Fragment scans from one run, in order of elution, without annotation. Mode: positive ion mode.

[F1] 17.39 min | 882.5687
m/z 581.5538 : 100.0 | 782.7295 : 43.6 | 750.7557 : 25.7 | 467.4747 : 25.3 | 668.6632 : 20.9 | 499.4241 : 19.8 | 385.4667 : 14.1 | 298.2658 : 10.6 | 865.8385 : 9.8 | 585.5727 : 6.1 | 184.1969 : 5.1 | 864.8053 : 4.4 | 216.2020 : 4.0 | 742.7277 : 3.9.

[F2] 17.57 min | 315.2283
m/z 233.2852 : 100.0 | 297.3477 : 90.5 | 298.3058 : 63.2 | 269.2834 : 16.4 | 287.3161 : 15.9 | 231.2872 : 15.0 | 273.3318 : 14.3 | 149.1070 : 12.5 | 217.2535 : 9.6 | 165.1729 : 9.3 | 189.2332 : 8.6 | 279.1805 : 8.2 | 259.2728 : 7.9 | 193.2317 : 7.7.

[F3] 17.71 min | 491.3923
m/z 379.2678 : 100.0 | 491.3923 : 66.1 | 225.1452 : 4.3 | 276.2049 : 3.0 | 289.2128 : 2.3 | 378.2607 : 2.3 | 362.2650 : 1.6 | 306.2028 : 1.5 | 446.3362 : 1.4 | 476.3701 : 1.2 | 105.0696 : 1.1.

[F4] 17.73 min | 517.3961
m/z 431.3356 : 100.0 | 517.3962 : 36.7 | 363.2733 : 20.0 | 388.2808 : 18.6 | 140.1066 : 7.0 | 487.3980 : 6.6 | 461.3336 : 5.3 | 277.2129 : 4.4 | 444.3438 : 3.4 | 98.0963 : 3.2 | 390.2966 : 3.2 | 362.2657 : 3.0 | 458.2350 : 2.8 | 445.3509 : 2.2.

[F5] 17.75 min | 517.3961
m/z 487.5973 : 100.0 | 461.5570 : 52.1 | 499.5383 : 20.2 | 500.5571 : 20.2 | 390.4781 : 11.6 | 430.6626 : 10.8 | 363.4443 : 10.5 | 444.5271 : 6.0 | 458.4978 : 4.5 | 360.4467 : 4.4 | 456.4451 : 4.2 | 457.5382 : 3.5 | 488.5668 : 3.2 | 433.0625 : 2.7.

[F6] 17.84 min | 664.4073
m/z 615.4449 : 100.0 | 157.0182 : 33.0 | 608.5750 : 25.8 | 271.2237 : 20.9 | 607.5994 : 7.8 | 552.6006 : 5.0 | 646.6448 : 4.8 | 616.0896 : 4.7 | 613.8305 : 4.1 | 647.6813 : 3.7 | 551.5656 : 3.4 | 573.4939 : 3.4 | 229.2522 : 3.4 | 385.2220 : 3.1.

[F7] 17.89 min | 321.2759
m/z 209.2122 : 100.0 | 209.8596 : 12.5 | 151.1637 : 5.0 | 123.0902 : 4.4 | 264.7499 : 2.6 | 153.1868 : 2.4 | 163.2135 : 2.3 | 191.1786 : 1.8 | 121.1636 : 1.2 | 289.3337 : 1.1 | 133.1182 : 1.1 | 139.1624 : 1.1 | 293.1255 : 1.0.

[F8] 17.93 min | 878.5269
m/z 843.5503 : 100.0 | 271.0850 : 89.1 | 861.8492 : 22.4 | 385.2894 : 19.8 | 499.5009 : 9.6 | 860.7543 : 8.9 | 801.7448 : 8.7 | 571.4650 : 8.2 | 229.2104 : 8.1 | 815.5743 : 7.6 | 457.4892 : 7.2 | 613.4560 : 6.7 | 842.0917 : 6.2 | 498.7146 : 5.8.

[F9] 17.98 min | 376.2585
m/z 293.3504 : 100.0 | 258.2379 : 32.3 | 316.2541 : 28.9 | 332.2492 : 27.1 | 341.3806 : 24.9 | 317.3828 : 24.7 | 250.2946 : 18.4 | 299.3369 : 18.1 | 318.2823 : 17.0 | 340.3804 : 14.0 | 319.3284 : 12.7 | 334.9642 : 12.7 | 260.2387 : 12.6 | 292.2250 : 12.6.

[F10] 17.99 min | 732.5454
m/z 133.0855 : 100.0 | 184.0728 : 44.9 | 177.1116 : 26.9 | 117.0907 : 15.7 | 131.0698 : 5.1 | 97.1010 : 4.7 | 257.2467 : 4.6 | 221.1375 : 4.0 | 175.0958 : 3.4 | 111.1165 : 3.1 | 169.1944 : 2.7 | 99.1168 : 2.7 | 113.1323 : 2.3 | 135.1009 : 1.9.

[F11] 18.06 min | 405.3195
m/z 251.3073 : 100.0 | 387.4536 : 79.5 | 390.4396 : 29.0 | 333.4140 : 26.3 | 388.4345 : 15.7 | 303.3267 : 15.4 | 331.3819 : 15.3 | 375.4164 : 12.4 | 279.2593 : 10.0 | 369.3767 : 7.7 | 363.4166 : 6.8 | 291.3282 : 6.3 | 345.4264 : 5.6 | 249.2691 : 5.2.

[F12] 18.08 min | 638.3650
m/z 509.3587 : 100.0 | 621.5222 : 68.2 | 277.2249 : 41.0 | 283.1136 : 39.6 | 151.0208 : 29.1 | 321.2923 : 26.0 | 209.1175 : 16.9 | 327.1666 : 14.2 | 620.6290 : 13.2 | 195.0724 : 10.6 | 165.0636 : 8.9 | 297.1461 : 6.2 | 253.2192 : 6.0 | 619.8964 : 5.9.

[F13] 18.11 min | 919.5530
m/z 901.6421 : 100.0 | 831.8176 : 79.4 | 832.8000 : 56.0 | 856.9014 : 54.5 | 875.4098 : 52.6 | 887.6843 : 50.8 | 902.7808 : 38.4 | 884.0698 : 38.3 | 834.5475 : 37.4 | 563.4618 : 22.2 | 859.0150 : 20.6 | 884.8281 : 18.6 | 846.5432 : 18.2 | 591.4902 : 17.8.

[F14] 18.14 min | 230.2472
m/z 230.2501 : 100.0 | 174.9808 : 37.8 | 174.1094 : 20.5 | 188.1178 : 16.6 | 171.1479 : 15.8 | 195.1489 : 12.7 | 169.1721 : 11.3 | 142.1633 : 7.5 | 226.2166 : 6.0 | 171.9118 : 5.7 | 120.0651 : 4.8 | 72.0708 : 4.8 | 224.0033 : 4.3 | 136.1740 : 4.3.

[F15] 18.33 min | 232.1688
m/z 215.1593 : 100.0 | 158.1202 : 52.0 | 175.1986 : 38.6 | 135.1547 : 28.3 | 172.1418 : 23.2 | 161.2120 : 22.7 | 173.1797 : 21.8 | 204.1968 : 16.9 | 141.0918 : 15.3 | 215.8609 : 8.9 | 159.1714 : 6.2 | 153.1560 : 6.0 | 115.1443 : 5.8 | 179.2169 : 5.8.

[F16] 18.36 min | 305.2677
m/z 151.1070 : 100.0 | 133.1408 : 21.9 | 221.2811 : 5.2 | 123.1663 : 5.1 | 249.2958 : 4.8 | 179.1697 : 3.5 | 183.1844 : 2.9 | 245.3032 : 2.4 | 199.1992 : 2.1 | 165.2160 : 2.1 | 107.1387 : 1.8 | 135.1099 : 1.6.

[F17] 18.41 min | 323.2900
m/z 306.3519 : 100.0 | 201.0821 : 63.9 | 267.3356 : 60.7 | 137.1445 : 52.0 | 239.2979 : 52.0 | 153.1985 : 42.6 | 235.7582 : 33.3 | 291.2915 : 32.5 | 97.1328 : 23.2 | 209.1718 : 20.3 | 167.2050 : 20.1 | 248.2719 : 18.2 | 288.2099 : 17.8 | 219.2687 : 17.7.

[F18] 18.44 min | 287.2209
m/z 245.2640 : 100.0 | 231.2218 : 96.0 | 203.1802 : 49.0 | 149.0766 : 49.0 | 165.1201 : 46.0 | 241.1809 : 38.4 | 201.2108 : 35.2 | 227.2671 : 22.4 | 199.1406 : 16.1 | 179.2014 : 15.3 | 150.9087 : 10.9 | 242.2607 : 10.1 | 227.9071 : 9.4 | 185.1274 : 8.1.

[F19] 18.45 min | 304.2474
m/z 286.3529 : 100.0 | 287.3557 : 45.1 | 248.2773 : 18.5 | 150.1234 : 11.1 | 260.3199 : 9.2 | 125.8501 : 7.5 | 201.1356 : 7.4 | 204.1172 : 7.3 | 262.2626 : 6.1 | 201.9545 : 6.0 | 245.0304 : 5.7 | 193.1938 : 4.5 | 230.2859 : 4.3 | 290.7877 : 4.3.

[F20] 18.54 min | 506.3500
m/z 365.2677 : 100.0 | 265.1793 : 76.6 | 255.2311 : 19.3 | 135.0800 : 13.6 | 133.0855 : 5.9 | 209.1168 : 4.5 | 394.3270 : 4.1 | 131.1063 : 3.2 | 177.1109 : 2.2 | 227.2001 : 2.1 | 256.2355 : 2.0 | 306.2768 : 1.9 | 95.0855 : 1.8 | 103.0388 : 1.3.

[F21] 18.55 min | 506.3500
m/z 489.4517 : 100.0 | 365.3997 : 81.4 | 497.8183 : 24.7 | 394.4466 : 4.7 | 265.2398 : 4.0 | 490.0604 : 3.6 | 255.2909 : 2.9 | 433.4911 : 1.3.

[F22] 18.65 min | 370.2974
m/z 227.1992 : 100.0 | 227.8571 : 13.6 | 334.3644 : 2.1.

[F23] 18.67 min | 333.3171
m/z 315.3467 : 100.0 | 211.2647 : 46.4 | 273.2801 : 35.0 | 191.2430 : 33.9 | 109.1373 : 26.6 | 297.3048 : 24.6 | 193.1996 : 17.6 | 277.3231 : 17.2 | 149.1174 : 11.4 | 316.3911 : 10.6 | 255.3043 : 9.3 | 219.2194 : 7.1 | 179.2043 : 6.4 | 275.3303 : 5.4.

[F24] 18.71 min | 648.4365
m/z 631.6492 : 100.0 | 291.3256 : 24.4 | 505.4435 : 18.6 | 235.2123 : 17.1 | 335.3734 : 13.3 | 630.8287 : 8.3 | 279.1776 : 7.0 | 323.2521 : 4.4 | 191.2033 : 4.3 | 184.1138 : 4.0 | 247.2854 : 3.6 | 535.5757 : 3.6 | 536.5814 : 2.5 | 209.1745 : 2.5.

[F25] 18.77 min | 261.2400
m/z 191.1062 : 100.0 | 149.0594 : 49.6 | 107.0702 : 24.2 | 243.1739 : 14.7 | 177.0905 : 14.1 | 135.0800 : 8.5 | 151.0752 : 8.4 | 205.1216 : 8.4 | 203.1423 : 6.0 | 149.0965 : 4.4 | 187.1109 : 3.2 | 175.1118 : 3.1 | 243.2101 : 2.9 | 121.1007 : 2.7.

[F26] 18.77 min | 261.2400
m/z 107.1356 : 100.0 | 191.2029 : 17.6 | 149.1544 : 4.2 | 205.0547 : 2.7 | 151.1920 : 1.4 | 191.9364 : 1.2.

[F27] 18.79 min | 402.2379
m/z 318.3860 : 100.0 | 384.4366 : 49.8 | 385.4107 : 21.1 | 367.4503 : 10.8 | 219.2429 : 4.6 | 325.4025 : 4.0 | 317.3003 : 3.0 | 345.3968 : 3.0.

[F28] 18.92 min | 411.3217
m/z 393.4630 : 100.0 | 289.3034 : 34.3 | 379.4188 : 29.0 | 375.3770 : 18.2 | 355.3976 : 14.4 | 149.1358 : 14.1 | 394.4465 : 12.5 | 348.3467 : 12.2 | 351.3506 : 11.8 | 366.4450 : 11.6 | 337.3344 : 9.6 | 163.1073 : 9.1 | 299.1027 : 8.1 | 222.2199 : 6.9.

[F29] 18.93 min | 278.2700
m/z 138.0909 : 100.0 | 152.1062 : 66.6 | 124.1116 : 59.5 | 260.2368 : 39.2 | 170.1163 : 37.2 | 250.2505 : 23.5 | 180.1359 : 22.4 | 151.9888 : 11.4 | 156.0838 : 10.8 | 235.1725 : 10.4 | 94.9734 : 9.9.

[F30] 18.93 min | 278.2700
m/z 152.0971 : 100.0 | 237.2662 : 29.4 | 243.7340 : 21.9 | 204.2625 : 21.7 | 218.1251 : 16.8 | 187.1684 : 16.2 | 196.0721 : 11.3 | 220.2600 : 9.7 | 203.1998 : 7.1 | 206.1411 : 5.8 | 205.1805 : 4.7 | 178.2303 : 4.2 | 124.0523 : 3.5 | 242.3007 : 3.1.

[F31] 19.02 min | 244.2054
m/z 191.2349 : 100.0 | 119.1315 : 53.5 | 158.1883 : 46.3 | 170.0815 : 37.5 | 109.0466 : 36.2 | 198.2082 : 35.4 | 209.9459 : 25.3 | 208.1877 : 25.0 | 200.9505 : 19.5.

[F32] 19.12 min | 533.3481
m/z 515.4685 : 100.0 | 436.7481 : 76.7 | 255.2976 : 49.8 | 392.8275 : 49.3 | 507.9950 : 31.7 | 498.7594 : 30.8 | 454.0472 : 27.6 | 497.5815 : 26.4 | 199.2335 : 25.4 | 516.5570 : 22.1 | 473.4901 : 17.4 | 370.7584 : 16.8 | 215.1281 : 14.3 | 475.4702 : 12.8.

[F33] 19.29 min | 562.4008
m/z 544.5764 : 100.0 | 545.5079 : 65.1 | 553.6407 : 38.6 | 418.4059 : 22.5 | 543.8618 : 21.8 | 517.2709 : 12.6 | 530.6381 : 9.7 | 417.0670 : 9.5 | 475.5450 : 8.6 | 499.5497 : 7.7 | 477.0752 : 7.3 | 490.4236 : 6.9 | 554.5128 : 6.8 | 195.0410 : 6.2.

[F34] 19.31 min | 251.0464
m/z 233.2776 : 100.0 | 234.2770 : 18.2 | 153.1986 : 15.3 | 209.2325 : 11.9 | 175.1564 : 7.8 | 192.2007 : 6.9 | 163.1667 : 5.9 | 141.1578 : 5.8 | 162.1609 : 3.9 | 155.0995 : 3.5 | 210.1567 : 3.4 | 168.1969 : 3.2 | 169.1115 : 3.0 | 161.1580 : 2.8.

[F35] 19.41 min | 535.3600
m/z 475.4583 : 100.0 | 517.6868 : 36.0 | 477.5268 : 11.4 | 476.4289 : 10.2 | 490.4929 : 9.7 | 255.3133 : 9.2 | 518.5948 : 8.3 | 526.5067 : 5.6 | 499.5929 : 5.4 | 479.4366 : 3.9 | 423.5076 : 3.8 | 506.7033 : 3.2 | 503.5760 : 3.0 | 470.1576 : 2.9.

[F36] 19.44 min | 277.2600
m/z 149.1452 : 100.0 | 221.2539 : 65.7 | 178.9651 : 47.6 | 203.1873 : 44.1 | 235.1250 : 36.7 | 217.1169 : 35.8 | 135.1505 : 35.5 | 151.1703 : 30.1 | 165.1612 : 28.4 | 249.3115 : 18.0 | 150.1985 : 17.5 | 191.1389 : 17.3 | 192.1872 : 16.7 | 161.2074 : 13.8.

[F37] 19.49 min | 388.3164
m/z 371.3830 : 100.0 | 370.4209 : 67.4 | 332.3191 : 43.0 | 351.4124 : 9.0 | 369.4089 : 8.1 | 356.4095 : 6.5 | 357.4410 : 5.0 | 345.1884 : 3.6 | 333.3856 : 3.3 | 225.2646 : 3.2 | 341.7574 : 2.8 | 164.1078 : 2.5 | 301.8397 : 2.5 | 171.1527 : 2.5.

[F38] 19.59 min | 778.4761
m/z 271.1447 : 100.0 | 729.6392 : 78.4 | 157.0290 : 74.3 | 728.8615 : 15.9 | 760.7734 : 14.8 | 229.2359 : 14.2 | 385.4185 : 11.8 | 761.7340 : 9.9 | 687.5710 : 9.6 | 384.7093 : 8.6 | 499.4659 : 8.2 | 457.4600 : 7.7 | 573.5531 : 6.1 | 615.6295 : 5.2.

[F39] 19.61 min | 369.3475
m/z 309.3798 : 100.0 | 352.4372 : 67.4 | 327.3035 : 66.7 | 197.1501 : 41.2 | 247.2871 : 25.4 | 313.3098 : 19.5 | 310.2302 : 18.8 | 138.1698 : 15.8 | 139.9765 : 14.8 | 225.2833 : 7.9 | 311.3273 : 7.6 | 243.2892 : 6.5 | 79.0079 : 6.3 | 97.1213 : 6.1.

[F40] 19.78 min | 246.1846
m/z 229.2413 : 100.0 | 228.2045 : 88.1 | 218.2350 : 10.9 | 121.1472 : 10.8 | 135.0645 : 9.4 | 190.2143 : 7.5 | 205.0377 : 7.3 | 176.2254 : 7.2 | 111.0639 : 5.5 | 230.1186 : 4.4 | 200.1996 : 4.1 | 217.0953 : 3.5 | 190.8357 : 3.4 | 188.0178 : 3.4.

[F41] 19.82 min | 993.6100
m/z 184.0728 : 100.0 | 104.1068 : 79.3 | 497.3413 : 60.0 | 496.3377 : 39.2 | 498.3435 : 38.0 | 185.0764 : 19.0 | 105.1101 : 12.8 | 479.3313 : 10.2 | 480.3338 : 7.2 | 478.3260 : 7.2 | 186.0776 : 6.5 | 258.1092 : 1.9 | 124.9998 : 1.5 | 106.1107 : 1.1.

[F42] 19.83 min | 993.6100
m/z 497.5549 : 100.0 | 496.5407 : 70.3 | 498.5604 : 50.7 | 600.6749 : 36.1 | 601.6525 : 23.8 | 599.7014 : 21.9 | 479.5532 : 16.9 | 478.5275 : 12.2 | 480.5398 : 8.7 | 511.6554 : 6.6 | 510.5950 : 3.9 | 512.5541 : 3.6 | 935.0005 : 1.8 | 976.0457 : 1.1.

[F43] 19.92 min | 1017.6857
m/z 184.0728 : 100.0 | 496.3384 : 24.9 | 104.1068 : 19.1 | 522.3542 : 6.1 | 478.3277 : 4.4 | 124.9995 : 1.5 | 504.3434 : 1.3 | 258.1095 : 1.2.

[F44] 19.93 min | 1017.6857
m/z 522.5272 : 100.0 | 496.5339 : 99.8 | 625.6721 : 43.4 | 478.5103 : 16.3 | 504.5368 : 10.0 | 679.6282 : 7.5 | 510.5316 : 6.8 | 536.5613 : 6.8 | 523.2452 : 5.0 | 497.5440 : 3.0 | 958.9685 : 2.8 | 999.9740 : 1.4.

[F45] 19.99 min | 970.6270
m/z 952.9818 : 100.0 | 935.9812 : 56.7 | 938.7393 : 52.9 | 908.2108 : 46.2 | 954.0032 : 42.5 | 645.7197 : 40.3 | 874.6458 : 28.4 | 926.9893 : 27.5 | 910.6656 : 26.1 | 519.4686 : 25.5 | 644.6987 : 25.2 | 518.6161 : 24.5 | 857.9364 : 22.3 | 643.7197 : 22.0.

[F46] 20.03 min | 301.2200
m/z 217.1218 : 100.0 | 301.2155 : 84.3 | 189.0906 : 23.0 | 188.0827 : 6.8 | 216.1140 : 2.8 | 149.0595 : 2.1 | 215.1056 : 1.0 | 283.2055 : 1.0.

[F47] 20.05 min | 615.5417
m/z 503.5970 : 100.0 | 502.6972 : 10.8 | 504.3091 : 6.7 | 604.6113 : 3.9 | 364.4367 : 3.5 | 598.6771 : 2.9 | 390.4622 : 1.4 | 597.6502 : 1.4 | 475.6769 : 1.2.

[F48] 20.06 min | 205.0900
m/z 135.1629 : 100.0 | 163.1821 : 41.8 | 145.1776 : 28.0 | 123.1647 : 21.2 | 164.1136 : 15.5 | 150.0894 : 13.2 | 151.8948 : 4.8 | 147.1373 : 4.7 | 135.8844 : 3.8 | 113.0398 : 2.3 | 200.7674 : 2.1.

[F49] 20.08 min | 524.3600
m/z 506.5562 : 100.0 | 184.1667 : 82.9 | 505.5953 : 36.2 | 185.1559 : 34.2 | 186.1824 : 18.0 | 507.3750 : 8.1 | 496.5767 : 6.9 | 468.4290 : 3.3 | 504.6062 : 3.2 | 478.6758 : 3.2 | 125.1118 : 1.7 | 515.9747 : 1.3 | 339.7085 : 1.3 | 479.5745 : 1.1.

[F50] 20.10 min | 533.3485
m/z 392.4301 : 100.0 | 477.4521 : 36.8 | 421.4783 : 15.0 | 525.1033 : 13.5 | 475.6613 : 10.5 | 473.7430 : 8.5 | 516.4934 : 8.4 | 497.6067 : 7.8 | 492.9398 : 4.9 | 487.4802 : 4.3 | 393.4855 : 4.2 | 474.6783 : 4.2 | 305.3738 : 4.0 | 498.5012 : 3.6.

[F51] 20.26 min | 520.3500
m/z 419.2334 : 100.0 | 363.1709 : 90.6 | 475.2963 : 38.1 | 461.2531 : 16.1 | 104.1069 : 9.8 | 307.1088 : 4.0 | 460.2496 : 3.8 | 105.1101 : 3.2 | 184.0732 : 1.9 | 133.0857 : 1.2.

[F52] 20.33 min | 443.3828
m/z 425.4721 : 100.0 | 426.4650 : 36.6 | 407.4343 : 20.1 | 387.4376 : 15.7 | 398.4757 : 12.6 | 285.2625 : 11.0 | 411.4867 : 9.8 | 397.3327 : 9.3 | 299.3529 : 8.6 | 355.4094 : 8.3 | 415.3866 : 5.4 | 272.2186 : 5.0 | 383.4716 : 4.8 | 401.4792 : 4.6.

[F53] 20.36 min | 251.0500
m/z 233.2584 : 100.0 | 154.1859 : 59.9 | 125.1695 : 18.7 | 123.0838 : 9.8 | 111.1205 : 6.9 | 157.2059 : 6.6 | 141.0273 : 6.0 | 173.2109 : 5.6 | 163.2123 : 4.9 | 189.1712 : 4.8 | 140.0412 : 4.5 | 135.1331 : 4.5 | 205.2273 : 4.2 | 134.0144 : 3.5.

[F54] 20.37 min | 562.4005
m/z 545.5892 : 100.0 | 544.5651 : 92.0 | 475.5758 : 78.0 | 543.5971 : 75.2 | 530.6303 : 58.2 | 501.6515 : 54.9 | 554.3881 : 39.9 | 502.9028 : 38.0 | 499.5876 : 31.4 | 503.6966 : 28.8 | 477.5495 : 26.3 | 377.4248 : 25.1 | 527.5023 : 23.9 | 517.7009 : 23.7.

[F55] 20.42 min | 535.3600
m/z 184.0730 : 100.0 | 493.1489 : 85.5 | 363.1679 : 55.7 | 437.0828 : 51.1 | 479.1271 : 41.6 | 420.2289 : 39.5 | 476.2861 : 35.1 | 478.3449 : 34.4 | 236.7470 : 33.2 | 323.1462 : 31.9 | 341.9982 : 30.9 | 469.6684 : 29.6 | 285.3060 : 26.6 | 314.2916 : 25.6.

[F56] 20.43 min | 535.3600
m/z 475.4422 : 100.0 | 517.6606 : 19.8 | 476.4967 : 13.2 | 479.3154 : 11.9 | 490.5312 : 6.6 | 527.1437 : 6.4 | 477.5512 : 6.0 | 493.3839 : 6.0 | 448.4894 : 4.9 | 503.6610 : 3.4 | 518.6707 : 3.0 | 516.5902 : 3.0 | 485.2727 : 2.8 | 195.0869 : 2.2.

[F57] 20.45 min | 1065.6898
m/z 1048.0718 : 100.0 | 1049.0845 : 70.1 | 967.9379 : 69.4 | 1002.9766 : 62.7 | 1004.8091 : 61.3 | 1044.9335 : 44.3 | 966.0658 : 37.0 | 951.7911 : 34.5 | 656.3525 : 34.3 | 938.7815 : 33.9 | 640.6935 : 33.0 | 991.8512 : 32.5 | 386.2281 : 31.6 | 569.3593 : 29.7.

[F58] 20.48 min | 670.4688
m/z 196.2282 : 100.0 | 195.0863 : 65.7 | 653.5409 : 53.0 | 652.4781 : 26.6 | 611.5986 : 22.5 | 625.7050 : 21.3 | 612.5308 : 20.0 | 635.5964 : 13.2 | 638.5846 : 10.4 | 589.6315 : 7.8 | 624.4586 : 7.6 | 610.7347 : 7.5 | 479.8697 : 7.0 | 566.6940 : 6.5.

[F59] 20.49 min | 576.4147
m/z 558.6948 : 100.0 | 517.4844 : 86.5 | 559.6788 : 75.0 | 477.5427 : 47.8 | 518.4840 : 43.0 | 565.4904 : 40.7 | 513.5993 : 23.1 | 476.4798 : 19.6 | 531.6102 : 19.1 | 530.5976 : 17.8 | 568.2281 : 17.2 | 516.6079 : 16.4 | 557.8425 : 16.2 | 567.3907 : 13.9.

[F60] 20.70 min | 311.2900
m/z 151.1998 : 100.0 | 123.1655 : 38.9 | 165.1959 : 37.7 | 191.2217 : 27.3 | 109.1309 : 24.1 | 137.1827 : 20.2 | 254.7382 : 15.7 | 127.1008 : 14.8 | 233.2690 : 14.2 | 135.0887 : 6.2 | 294.3424 : 5.7 | 139.0850 : 5.6 | 151.9258 : 4.9 | 192.0187 : 4.8.

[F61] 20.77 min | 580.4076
m/z 522.5146 : 100.0 | 520.4824 : 15.4 | 562.6339 : 12.3 | 563.5576 : 7.5 | 521.5350 : 6.0 | 519.5549 : 5.8 | 523.3989 : 4.5 | 534.5438 : 4.2 | 561.7108 : 3.8 | 489.5211 : 3.5 | 535.5627 : 3.4 | 443.4277 : 3.1 | 467.5229 : 2.7 | 517.4784 : 1.8.

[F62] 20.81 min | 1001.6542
m/z 983.6837 : 100.0 | 940.7578 : 68.4 | 902.9865 : 53.0 | 984.9556 : 51.8 | 548.5564 : 47.9 | 965.8007 : 38.1 | 913.7605 : 32.4 | 786.1614 : 32.0 | 941.9531 : 31.0 | 544.7743 : 30.3 | 920.9594 : 28.9 | 963.6984 : 26.2 | 842.7004 : 25.6 | 821.5063 : 23.0.

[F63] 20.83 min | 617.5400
m/z 504.5839 : 100.0 | 505.5831 : 86.3 | 503.5981 : 31.8 | 477.5801 : 25.5 | 478.5440 : 22.1 | 476.7315 : 8.8 | 502.6018 : 5.4 | 140.1287 : 3.2 | 602.8770 : 2.9 | 599.6254 : 2.7 | 141.1685 : 2.6 | 600.6407 : 2.1 | 545.7614 : 2.0 | 561.2563 : 2.0.

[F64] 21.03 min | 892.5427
m/z 271.0610 : 100.0 | 679.6725 : 81.5 | 843.6400 : 45.9 | 229.1331 : 20.9 | 544.4888 : 19.4 | 875.9899 : 14.2 | 385.3293 : 12.4 | 571.5766 : 12.3 | 457.4128 : 12.2 | 801.5112 : 11.2 | 613.4919 : 9.1 | 729.6415 : 8.3 | 343.2477 : 6.6 | 573.4519 : 6.6.

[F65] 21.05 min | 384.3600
m/z 255.2812 : 100.0 | 367.4350 : 82.0 | 227.2264 : 27.5 | 337.3435 : 15.6 | 324.3786 : 12.3 | 368.1276 : 9.2 | 175.2226 : 7.9 | 321.2977 : 4.9 | 134.0002 : 4.5 | 256.0600 : 3.5 | 340.3791 : 2.5 | 257.0186 : 2.4 | 228.1029 : 2.2 | 311.3028 : 2.0.

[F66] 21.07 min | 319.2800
m/z 151.1484 : 100.0 | 89.1145 : 20.9 | 133.1243 : 20.6 | 151.9699 : 4.9 | 283.3280 : 3.7 | 179.1848 : 3.4 | 302.2939 : 2.1 | 175.2282 : 1.2 | 259.3217 : 1.1.

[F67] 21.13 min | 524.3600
m/z 506.5369 : 100.0 | 505.5274 : 31.0 | 184.0866 : 16.3 | 463.3487 : 11.1 | 185.1029 : 6.5 | 507.4720 : 5.3 | 504.4595 : 3.9 | 186.1043 : 3.2 | 479.4442 : 1.6 | 489.5766 : 1.3 | 464.3501 : 1.2 | 473.5542 : 1.2 | 515.7054 : 1.1.

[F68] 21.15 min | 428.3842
m/z 285.3021 : 100.0 | 411.4585 : 72.0 | 319.2171 : 16.7 | 396.3489 : 11.2 | 347.3933 : 10.7 | 369.4283 : 7.2 | 372.6534 : 6.7 | 309.3813 : 6.7 | 343.3664 : 6.1 | 393.4602 : 5.7 | 295.2787 : 4.4 | 314.8398 : 4.4 | 286.2105 : 4.0 | 209.1667 : 3.9.

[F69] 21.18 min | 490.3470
m/z 472.5727 : 100.0 | 473.4798 : 68.1 | 256.3091 : 36.4 | 239.2629 : 35.2 | 255.2885 : 34.0 | 445.5087 : 29.3 | 471.5684 : 28.3 | 455.4432 : 22.4 | 432.5281 : 22.2 | 352.2690 : 21.6 | 430.3971 : 19.5 | 417.4944 : 15.6 | 434.3688 : 14.0 | 433.5247 : 10.5.

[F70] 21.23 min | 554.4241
m/z 537.5726 : 100.0 | 511.4154 : 22.1 | 536.7517 : 8.5 | 538.1780 : 4.7 | 413.4600 : 3.4 | 508.4851 : 2.5 | 255.9415 : 2.0 | 509.5877 : 1.8 | 491.7136 : 1.6 | 519.5923 : 1.6 | 164.0168 : 1.5 | 512.3727 : 1.3 | 535.7787 : 1.1 | 465.4897 : 1.1.

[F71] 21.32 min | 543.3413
m/z 525.6749 : 100.0 | 526.5774 : 32.3 | 524.7669 : 23.7 | 486.0251 : 14.9 | 439.9633 : 14.6 | 531.8115 : 13.4 | 482.4260 : 12.9 | 443.1221 : 12.2 | 485.1580 : 11.8 | 539.0975 : 11.2 | 487.5742 : 11.1 | 486.8980 : 11.0 | 500.5255 : 10.2 | 507.2100 : 9.7.

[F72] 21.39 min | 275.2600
m/z 107.0984 : 100.0 | 89.0893 : 24.3 | 257.2881 : 14.7 | 205.2302 : 5.3 | 177.2166 : 4.7 | 233.2048 : 1.7 | 135.1556 : 1.6 | 258.2348 : 1.3.

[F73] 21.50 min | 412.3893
m/z 395.4691 : 100.0 | 305.3113 : 11.5 | 289.3167 : 10.2 | 379.4264 : 9.4 | 354.3423 : 7.2 | 333.3099 : 6.9 | 311.3676 : 4.8 | 353.3386 : 4.7 | 306.3257 : 4.6 | 301.1086 : 4.0 | 282.1680 : 3.2 | 286.2625 : 3.2 | 198.1149 : 2.9 | 384.6799 : 2.9.

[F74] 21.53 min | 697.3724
m/z 255.2311 : 100.0 | 103.0387 : 37.5 | 256.2347 : 31.1 | 639.3196 : 26.0 | 611.3250 : 18.8 | 369.1813 : 10.2 | 269.2466 : 6.8 | 583.2576 : 4.5 | 577.5190 : 3.9 | 155.0697 : 3.8 | 184.0726 : 3.5 | 111.0444 : 3.0 | 270.2523 : 2.6 | 599.5011 : 2.0.

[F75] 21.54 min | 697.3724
m/z 639.4935 : 100.0 | 679.6755 : 33.3 | 255.2874 : 27.5 | 680.6385 : 20.4 | 256.2575 : 5.5 | 599.7660 : 5.3 | 678.8110 : 5.1 | 688.3586 : 4.1 | 637.7200 : 2.8 | 610.6625 : 2.4 | 640.4703 : 2.3 | 611.5961 : 2.2 | 665.6223 : 1.7 | 641.5947 : 1.7.

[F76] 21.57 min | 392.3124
m/z 374.4458 : 100.0 | 250.2939 : 45.7 | 221.2580 : 31.2 | 220.2744 : 16.8 | 222.2404 : 15.5 | 276.3038 : 14.5 | 375.4434 : 14.2 | 238.3015 : 8.7 | 290.2943 : 6.6 | 262.3038 : 4.9 | 249.3136 : 3.0 | 192.1911 : 2.8 | 178.1686 : 2.3 | 206.2273 : 2.3.

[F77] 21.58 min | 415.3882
m/z 397.4787 : 100.0 | 359.3500 : 23.0 | 293.3630 : 22.3 | 398.4424 : 22.3 | 337.1752 : 19.0 | 353.1217 : 18.9 | 369.3048 : 11.7 | 355.4060 : 9.8 | 341.4078 : 8.0 | 193.2265 : 7.7 | 175.2218 : 7.6 | 327.3845 : 6.9 | 211.2478 : 6.6 | 209.2474 : 5.9.

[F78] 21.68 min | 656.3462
m/z 639.5651 : 100.0 | 611.6166 : 58.0 | 638.6329 : 42.8 | 597.3217 : 22.8 | 581.5204 : 17.6 | 637.8380 : 13.5 | 600.4666 : 12.6 | 541.6484 : 11.7 | 598.7670 : 11.5 | 621.6758 : 10.7 | 610.8815 : 10.5 | 471.5465 : 8.7 | 571.4985 : 8.3 | 457.4359 : 8.1.

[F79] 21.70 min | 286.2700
m/z 255.2309 : 100.0 | 286.2736 : 61.4 | 268.2991 : 15.4 | 258.2780 : 9.7 | 268.2623 : 5.9 | 95.0852 : 3.4 | 97.1009 : 3.2 | 255.2825 : 3.0 | 255.2890 : 3.0 | 109.1009 : 2.6 | 111.1164 : 2.4 | 229.1575 : 2.2 | 267.2864 : 2.1 | 244.1774 : 1.5.

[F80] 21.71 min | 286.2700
m/z 229.2599 : 100.0 | 254.2634 : 86.8 | 177.1794 : 73.8 | 194.0822 : 71.8 | 259.1500 : 47.5 | 202.2400 : 46.8 | 240.2483 : 46.0 | 189.1956 : 32.9 | 216.2371 : 28.7 | 83.1146 : 26.1 | 239.2740 : 25.4 | 185.2332 : 22.9 | 244.9560 : 19.4.

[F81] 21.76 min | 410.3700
m/z 392.4304 : 100.0 | 352.4169 : 96.9 | 391.4401 : 41.9 | 393.4775 : 20.6 | 353.4149 : 10.1 | 280.2468 : 8.4 | 354.3875 : 6.6 | 375.4589 : 6.5 | 281.2547 : 6.0 | 239.2578 : 5.4 | 195.1375 : 5.3 | 284.3137 : 3.8 | 382.4182 : 3.7 | 349.4191 : 3.4.

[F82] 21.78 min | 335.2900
m/z 109.1508 : 100.0 | 265.2864 : 66.4 | 251.3036 : 64.5 | 151.1878 : 58.7 | 191.1938 : 39.3 | 149.1810 : 36.1 | 229.2792 : 26.2 | 247.2913 : 25.3 | 181.2310 : 21.8 | 169.2012 : 19.7 | 167.1940 : 18.6 | 166.0756 : 16.0.

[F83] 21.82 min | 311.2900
m/z 151.1872 : 100.0 | 109.1326 : 75.0 | 121.0896 : 66.2 | 165.1438 : 65.9 | 255.3196 : 49.5 | 177.2124 : 42.5 | 294.3347 : 35.7 | 163.1992 : 24.4 | 97.1216 : 15.3 | 195.1629 : 15.2 | 276.2216 : 14.2 | 206.9148 : 12.5 | 99.1149 : 11.5.

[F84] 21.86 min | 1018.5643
m/z 777.6029 : 100.0 | 833.6766 : 89.7 | 493.5208 : 63.7 | 1001.8435 : 44.7 | 549.6093 : 25.0 | 933.9480 : 22.2 | 983.1218 : 18.5 | 983.9050 : 17.4 | 1007.4766 : 10.4 | 973.9102 : 9.3 | 906.0168 : 7.9 | 926.5266 : 7.3 | 701.1056 : 6.6 | 861.0079 : 6.0.

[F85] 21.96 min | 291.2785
m/z 273.2909 : 100.0 | 149.1929 : 13.5 | 207.2052 : 11.8 | 179.2022 : 11.8 | 233.2703 : 11.1 | 123.1499 : 10.5 | 245.2281 : 10.1 | 177.2084 : 10.0 | 274.3037 : 9.7 | 249.2512 : 9.5 | 109.1364 : 7.9 | 231.2820 : 7.4 | 163.1658 : 7.4 | 205.2622 : 6.6.

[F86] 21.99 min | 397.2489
m/z 365.2019 : 100.0 | 338.3043 : 10.0 | 109.1010 : 6.8 | 149.0590 : 6.0 | 327.2281 : 4.9 | 95.0853 : 4.6 | 123.1165 : 4.2 | 135.0798 : 4.1 | 379.3042 : 3.8 | 339.3043 : 3.8 | 379.2253 : 3.6 | 219.1360 : 3.5 | 337.2173 : 3.2 | 149.0955 : 3.0.

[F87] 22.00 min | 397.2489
m/z 365.3342 : 100.0 | 379.4117 : 83.8 | 287.1695 : 38.9 | 337.3766 : 21.3 | 352.4134 : 16.4 | 351.3707 : 14.1 | 341.3539 : 13.3 | 380.3273 : 12.5 | 361.3549 : 11.4 | 271.2777 : 5.3 | 275.2391 : 4.4 | 323.3999 : 4.1 | 231.2337 : 4.0 | 285.2896 : 3.5.

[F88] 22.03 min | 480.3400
m/z 462.4839 : 100.0 | 339.4014 : 41.5 | 240.1475 : 22.3 | 104.1426 : 21.4 | 463.4407 : 18.5 | 181.0644 : 10.7 | 461.5569 : 10.2 | 419.4432 : 5.6 | 184.1982 : 4.5 | 421.4722 : 2.5 | 125.1111 : 2.5 | 434.6872 : 2.0 | 417.4838 : 1.8 | 340.2254 : 1.6.

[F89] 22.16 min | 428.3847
m/z 365.4142 : 100.0 | 383.3235 : 97.3 | 411.5071 : 89.4 | 410.4891 : 66.5 | 319.0003 : 33.6 | 341.1372 : 17.6 | 396.4057 : 14.1 | 343.3939 : 10.7 | 392.4820 : 9.6 | 381.7289 : 6.4 | 419.8443 : 6.4 | 312.3833 : 6.3 | 282.3406 : 6.0 | 316.3880 : 5.5.

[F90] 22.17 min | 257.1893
m/z 239.2528 : 100.0 | 201.2586 : 24.9 | 240.2719 : 21.4 | 221.2606 : 10.8 | 215.2426 : 9.1 | 187.2365 : 8.2 | 128.1285 : 6.8 | 186.1674 : 6.8 | 145.1679 : 6.7 | 155.1789 : 4.9 | 150.9825 : 4.3 | 229.1612 : 4.3 | 179.1696 : 3.9 | 215.8585 : 3.7.

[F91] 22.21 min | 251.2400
m/z 167.2028 : 100.0 | 154.1733 : 61.6 | 123.1487 : 41.7 | 137.1831 : 28.2 | 234.2424 : 27.8 | 149.1781 : 23.4 | 191.2006 : 21.6 | 111.1420 : 20.6 | 193.2352 : 20.1 | 194.2049 : 17.4 | 207.2656 : 16.7 | 97.1311 : 16.1 | 139.1139 : 12.8 | 153.1748 : 11.0.

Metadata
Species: Homo sapiens
Acquired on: LTQ Orbitrap Velos
Material: primary human airway epithelial cells
Method: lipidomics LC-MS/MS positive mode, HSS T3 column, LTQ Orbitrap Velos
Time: 12 h
Treatment: icMERS-CoV infection
Dataset: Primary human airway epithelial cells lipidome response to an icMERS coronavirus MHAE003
